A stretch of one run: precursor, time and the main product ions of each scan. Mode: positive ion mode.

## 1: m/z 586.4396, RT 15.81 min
265.7658:44 270.7704:41 418.2516:205 474.3138:999 530.3773:648 586.4391:748

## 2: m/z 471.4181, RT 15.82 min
72.0150:43 88.0761:100 91.8677:41 110.0394:41 249.2154:57 275.9670:49 338.3416:110 471.4181:999

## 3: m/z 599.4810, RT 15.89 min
70.9169:68 76.9415:62 95.0859:77 102.1165:62 103.0484:61 196.9161:93 336.2700:63 419.3951:75 442.8474:73 443.0327:76 444.0258:69 519.0258:68 581.4695:119 599.4826:999

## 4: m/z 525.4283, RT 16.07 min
197.0618:55 200.1257:67 319.9174:64 326.0520:64 348.1810:73 395.0246:64 525.4291:999

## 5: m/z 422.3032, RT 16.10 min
51.0970:48 54.1163:45 62.2925:46 63.4155:53 63.7020:43 65.2212:43 80.3010:43 94.2407:55 117.2864:49 118.1281:62 184.3572:111 184.3728:111 271.0979:52 422.3029:999

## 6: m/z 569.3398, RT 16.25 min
59.9510:44 99.8822:60 152.9879:58 263.0669:315 325.8088:63 325.8506:50 342.2500:59 343.8172:55 345.1464:967 371.2914:121 398.9944:51 551.3491:999

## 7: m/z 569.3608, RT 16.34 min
70.8878:65 263.0665:321 345.1464:925 442.7161:76 551.3504:875 569.3578:999

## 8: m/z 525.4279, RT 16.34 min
134.8720:60 155.8989:61 160.9216:77 324.8546:64 469.7852:68 505.9619:75 525.4291:999

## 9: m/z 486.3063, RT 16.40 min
91.9327:55 126.1537:52 166.8609:60 280.8708:70 318.7918:92 336.8042:96 362.9148:65 363.7896:135 381.8011:210 408.7856:64 426.7976:93 471.7969:143 486.3069:999

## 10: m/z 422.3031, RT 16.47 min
58.0898:43 81.0704:70 190.1715:51 240.7507:54 247.7372:55 340.2182:48 422.3029:999

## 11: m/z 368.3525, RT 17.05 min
57.0708:42 67.0550:32 69.0707:84 81.0705:194 82.0742:55 83.0864:53 95.0861:76 97.1018:70 109.1016:71 111.1174:46 121.1014:61 137.1339:32 149.1327:32 184.8578:23 271.8341:26 350.3428:73 363.1026:28 368.3497:999

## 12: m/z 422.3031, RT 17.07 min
116.0409:58 340.3569:371 422.3040:999

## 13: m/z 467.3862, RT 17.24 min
95.0866:96 162.0316:88 249.0788:80 287.2113:80 318.7914:276 336.8028:209 408.7875:240 426.7978:412 449.3738:148 450.1150:100 467.3864:999

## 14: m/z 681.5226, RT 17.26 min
249.2752:85 588.1887:58 608.3947:77 650.6819:83 663.5065:158 664.4479:119 681.5224:999

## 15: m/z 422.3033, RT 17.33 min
81.0705:59 83.0865:52 110.9108:49 114.0136:64 340.3583:720 422.3037:999

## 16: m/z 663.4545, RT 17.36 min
51.0540:56 64.9222:61 70.8829:61 398.9383:78 439.2025:161 484.8369:69 495.2664:999 551.3265:595 607.3909:590 638.0434:71 663.4489:507

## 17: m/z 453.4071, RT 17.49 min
68.9188:23 70.9317:23 197.0556:32 226.8938:32 280.8679:32 291.8045:33 309.8175:41 318.7923:215 336.8039:197 363.7909:135 381.8009:269 397.7928:40 408.7893:127 415.8082:37 426.7978:199 443.2851:31 453.4071:999

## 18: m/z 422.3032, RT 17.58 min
59.9526:64 113.0322:58 240.9536:68 325.7331:71 340.3579:913 402.3408:63 422.3039:999

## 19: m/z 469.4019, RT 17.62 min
80.0240:25 160.0862:145 227.1396:52 228.1491:108 240.8174:28 245.1517:122 247.2017:26 366.2904:62 367.2974:147 432.3345:27 451.3922:75 469.4020:999

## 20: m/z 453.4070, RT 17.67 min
95.0859:17 256.9944:19 291.8035:21 308.8087:24 318.7924:140 319.8003:21 325.8102:19 336.8029:165 363.7906:117 381.8000:162 397.7939:20 408.7884:60 426.7986:155 453.4072:999

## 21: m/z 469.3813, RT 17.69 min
66.9766:114 80.0240:227 160.0862:999 189.1115:101 227.1402:478 228.1485:675 245.1514:710 247.2045:168 271.1670:158 299.1973:118 313.2129:105 327.2656:159 366.2902:304 367.2972:985 451.3909:482

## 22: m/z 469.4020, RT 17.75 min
65.9500:36 80.0243:51 129.8411:33 160.0861:128 227.1410:50 228.1487:68 245.1517:147 366.2887:60 367.2960:135 454.8359:37 469.4013:999

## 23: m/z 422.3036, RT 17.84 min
61.9595:48 72.9745:59 166.0323:63 269.9637:65 272.7280:58 340.3576:533 395.9593:62 422.3037:999

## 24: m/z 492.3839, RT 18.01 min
57.0708:78 71.0864:49 85.1018:42 107.0496:913 149.0599:999 163.1120:129 167.0705:341 205.1223:49 419.3520:355 475.4145:46

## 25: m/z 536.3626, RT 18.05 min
50.0147:44 247.0725:64 261.0889:267 284.9910:57 335.0170:52 337.7868:66 353.7848:58 456.2829:68 536.3630:999

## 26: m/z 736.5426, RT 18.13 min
68.9225:49 74.0973:999 75.1006:204 76.0764:70 83.0859:47 93.0976:41 108.8623:57 146.1448:47 392.7702:45 450.1267:53 579.0165:50 707.3832:65

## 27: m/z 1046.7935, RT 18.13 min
321.3149:83 338.3418:999 384.3478:96 495.2672:193 551.3287:220 607.3906:209 663.4564:306

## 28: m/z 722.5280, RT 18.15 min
60.0817:999 439.2001:77 495.2662:540 551.3297:461 555.3551:40 607.3912:407 663.4549:645 711.8591:55 722.5259:352

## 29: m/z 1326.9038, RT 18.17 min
290.7295:55 439.2017:104 440.2077:62 446.0410:52 495.2674:758 496.2684:411 551.3284:566 552.3323:562 553.5052:62 607.3925:605 608.3954:515 615.2896:61 636.6821:60 663.4537:751 664.3539:85 664.4580:999 805.6470:63 836.3884:69

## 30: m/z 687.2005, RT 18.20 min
73.0477:485 91.0582:370 167.0560:274 225.0428:280 239.0962:410 240.0954:220 300.0632:220 356.0734:448 357.0696:410 358.0703:371 359.0310:409 360.0309:593 361.0262:684 362.0281:457 430.0913:506 431.0876:570 432.0897:903 687.2004:999

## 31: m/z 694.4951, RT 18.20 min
185.2078:73 185.2245:92 439.2048:85 454.6960:46 495.2654:751 551.3302:666 607.3928:649 637.4659:55 663.4537:999 665.4503:58 694.4956:75

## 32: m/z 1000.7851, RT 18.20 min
74.9329:46 80.9372:51 338.3432:148 379.3101:59 442.7670:58 495.2655:537 551.3293:657 556.9776:70 607.3907:661 663.4524:999 686.4389:56 711.5042:79

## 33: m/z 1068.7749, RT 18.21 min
187.0870:70 360.3248:196 406.3291:999 685.4374:146

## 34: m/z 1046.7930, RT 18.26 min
303.3041:42 321.3146:78 338.3418:999 384.3468:98 439.2034:42 495.2661:240 551.3290:222 607.3916:223 663.4539:309

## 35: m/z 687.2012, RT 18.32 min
73.0475:325 91.0578:358 97.1026:202 167.0549:195 239.0946:352 264.7523:205 355.0692:332 356.0735:457 357.0674:554 359.0287:394 360.0280:587 361.0264:721 362.0271:346 430.0891:609 431.0878:639 432.0872:930 625.8229:258 687.2005:999

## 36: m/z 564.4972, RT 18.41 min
197.0002:71 209.1174:618 210.1209:347 237.1126:999 238.1158:657 293.1739:270 294.1786:232 508.4071:178

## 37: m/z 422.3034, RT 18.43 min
64.0055:50 65.0129:49 149.1246:61 150.1105:56 257.0917:67 340.3567:176 422.3031:999

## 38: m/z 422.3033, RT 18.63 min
70.9035:68 97.9154:64 149.8459:86 196.8766:78 328.0609:76 340.3578:175 422.3034:999

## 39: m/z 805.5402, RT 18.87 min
70.9239:55 71.0387:46 196.9076:55 238.1102:56 347.8055:57 439.3866:52 711.8416:85 805.5368:999

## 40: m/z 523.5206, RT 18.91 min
56.0506:46 102.0604:54 254.2479:70 267.2794:414 268.2633:691 271.2758:73 281.2955:299 282.2789:651 285.2901:477 296.2945:80 299.3053:490 523.5196:999

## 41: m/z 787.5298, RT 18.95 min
87.8719:43 573.4651:999 787.5251:599

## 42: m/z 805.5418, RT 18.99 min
81.0494:64 146.9129:62 166.1816:57 215.9560:67 216.7565:66 593.3707:73 623.5186:77 805.5336:999

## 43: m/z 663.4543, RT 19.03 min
57.0708:42 187.0262:53 187.0450:47 439.2035:247 495.2667:999 551.3293:820 607.3915:677 663.4527:645

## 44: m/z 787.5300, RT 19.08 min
310.6951:40 331.6779:43 398.3664:42 509.6579:50 573.4641:999 787.5251:662

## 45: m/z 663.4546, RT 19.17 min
383.1417:45 439.2033:216 495.2662:999 551.3292:665 607.3913:620 663.4526:519

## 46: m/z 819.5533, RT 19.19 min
149.1216:45 193.8016:51 241.0694:50 259.0006:50 443.1564:57 575.4811:999 603.7033:65 626.8320:59 711.8688:64 819.5521:602

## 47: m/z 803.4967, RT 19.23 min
71.8957:58 154.9732:74 184.8579:66 325.6778:67 340.0879:69 345.3631:80 483.5649:73 573.8406:80 803.5082:999

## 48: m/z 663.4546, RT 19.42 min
383.1392:45 439.2033:223 495.2665:999 551.3292:672 607.3924:607 663.4523:593

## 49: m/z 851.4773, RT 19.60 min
98.9848:154 109.0288:166 127.0390:65 155.0104:158 173.0214:422 225.0160:165 299.0515:89 317.0634:999 479.1171:165 647.7338:57

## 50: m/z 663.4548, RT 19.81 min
383.1409:40 439.2039:217 495.2664:999 551.3293:709 607.3922:655 663.4521:559

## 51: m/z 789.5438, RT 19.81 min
247.2201:65 406.3292:254 575.4789:999 789.5430:938

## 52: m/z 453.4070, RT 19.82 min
113.0601:34 228.8686:14 256.8474:16 291.8050:19 308.8058:16 318.7920:122 319.8004:30 325.8110:30 336.8020:111 343.3213:19 363.7901:99 381.8015:126 394.8010:17 397.7939:23 408.7872:63 415.8075:28 426.7990:102 453.4065:999

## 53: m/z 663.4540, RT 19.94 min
439.2023:221 495.2662:999 551.3286:727 607.3923:640 663.4523:586

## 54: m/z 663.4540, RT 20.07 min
57.0707:47 383.1435:53 439.2049:216 495.2663:999 551.3284:804 607.3928:759 663.4526:679

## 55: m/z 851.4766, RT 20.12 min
68.9504:53 98.9847:234 109.0289:280 123.9801:62 127.0390:69 155.0112:114 173.0211:597 225.0161:230 243.0267:108 263.0316:66 281.0444:97 299.0518:159 317.0633:999 439.3076:72 444.7736:72 479.1161:172 637.7902:81

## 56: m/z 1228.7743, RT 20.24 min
98.9847:408 109.0288:136 155.0105:96 173.0213:596 184.8121:45 225.0161:103 243.0263:66 263.0302:42 281.0411:72 299.0533:103 317.0634:999 322.9835:78 335.0733:42 397.0204:358 479.1165:565 559.0737:111

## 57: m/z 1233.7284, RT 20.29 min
837.7151:151 999.7650:120 1153.7719:999 1154.7764:55

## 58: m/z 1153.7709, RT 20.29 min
130.1487:20 151.9777:20 192.8816:22 339.0470:35 501.1059:23 711.9473:31 837.7182:150 998.5180:24 999.7704:147 1061.7247:33 1153.7725:999

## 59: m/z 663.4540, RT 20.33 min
383.1409:40 439.2049:244 495.2663:999 551.3289:735 607.3925:550 663.4527:528

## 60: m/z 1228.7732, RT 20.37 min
98.9846:329 109.0287:119 127.0391:47 155.0105:96 173.0211:603 225.0161:114 243.0264:70 281.0421:62 299.0527:101 317.0633:999 322.9832:78 397.0201:367 479.1161:588 559.0733:129

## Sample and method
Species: Halapricum desulfurican
Mass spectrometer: Q Exactive
Study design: Intact polar lipids of haloarchaea isolated from hypersaline lakes were profiled by LC-MS/MS. Each species or strain was run once, so the design compares organisms without replicates.
Material: archaeal cells, intact polar lipids
Strain: HSR12-1
Dataset: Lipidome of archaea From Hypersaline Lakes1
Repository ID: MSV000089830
